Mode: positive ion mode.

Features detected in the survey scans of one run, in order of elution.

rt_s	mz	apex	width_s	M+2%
897	588.534	2.7e1	6	-
897	454.427	1.6e1	9	-
897	702.651	1.2e1	6	-
897	520.477	5.3e1	12	-
897	560.508	4.5e1	9	-
897	492.457	3.2e1	8	-
897	101.503	2.0e1	6	-
897	597.603	1.8e1	7	-
897	645.616	1.8e1	5	-
897	640.570	1.5e1	4	-
897	499.494	1.3e1	5	-
897	114.012	1.2e1	11	-
898	564.538	4.9e1	8	-
898	552.543	4.9e1	10	-
898	536.502	4.8e1	3	-
898	512.500	3.6e1	6	-
898	532.471	3.6e1	5	-
898	632.594	3.1e1	3	-
898	541.189	2.3e1	4	-
898	637.643	1.8e1	7	-
898	156.985	1.5e1	7	-
898	611.636	1.4e1	4	-
898	580.569	4.9e1	3	-
898	482.466	4.3e1	7	-
898	538.528	4.2e1	3	-
898	544.476	2.9e1	6	-
898	626.558	1.9e1	5	-
898	688.670	1.5e1	3	-
898	143.069	1.5e1	5	-
898	555.557	1.3e1	5	-
899	478.429	2.8e1	11	-
899	614.541	2.6e1	4	-
899	102.506	9.1e0	10	-
899	657.599	9.1e0	4	-
899	524.511	5.7e1	8	-
899	594.596	3.9e1	4	-
899	499.500	1.4e1	7	-
899	698.664	1.1e1	4	-
900	636.622	3.8e1	2	-
900	604.574	3.7e1	8	-
900	596.601	3.7e1	12	-
900	630.588	2.6e1	4	-
900	456.442	1.8e1	4	-
900	484.477	3.4e1	9	-
900	656.612	1.9e1	7	-
900	183.965	1.6e1	3	-
900	178.989	1.4e1	7	-
900	124.960	9.5e0	4	-
901	157.080	4.1e1	10	-
901	245.879	4.1e1	12	-
901	602.557	3.5e1	7	-
901	572.509	2.7e1	6	-
901	313.903	1.7e1	4	-
901	534.492	4.9e1	16	-
901	563.535	2.4e1	6	-
901	241.883	2.2e1	10	-
901	490.427	2.0e1	8	-
901	529.247	1.4e1	4	-
902	568.568	4.2e1	16	-
902	482.460	3.9e1	4	-
902	565.545	3.1e1	7	-
902	542.551	2.0e1	4	-
902	647.445	2.0e1	4	-
902	113.960	1.9e1	10	-
902	632.607	3.6e1	5	-
902	624.632	2.9e1	5	-
902	646.605	2.6e1	6	-
902	649.621	2.6e1	5	-
902	690.666	2.3e1	5	-
902	692.676	1.8e1	3	-
902	513.513	1.6e1	11	-
902	481.452	1.1e1	5	-
902	185.115	8.1e0	6	-
903	520.482	5.2e1	9	-
903	590.555	4.5e1	9	-
903	638.642	3.8e1	7	-
903	518.466	3.7e1	14	-
903	539.530	3.2e1	5	-
903	466.433	2.6e1	8	-
903	244.877	1.6e1	3	-
903	457.452	9.1e0	7	-
903	650.653	3.4e1	2	-
903	563.521	2.6e1	11	-
903	670.620	2.1e1	5	-
903	684.642	1.7e1	4	-
903	126.958	1.0e1	6	-
904	534.490	5.9e1	5	-
904	606.595	5.0e1	3	-
904	672.636	2.3e1	6	-
904	699.657	1.1e1	6	-
904	501.375	1.1e1	3	-
904	436.393	1.0e1	5	-
904	101.067	4.4e1	4	-
904	634.614	4.0e1	5	-
904	616.563	3.3e1	5	-
904	138.972	3.1e1	8	-
904	629.596	1.6e1	3	-
905	142.988	4.3e1	19	-
905	537.511	3.6e1	6	-
905	498.486	3.5e1	5	-
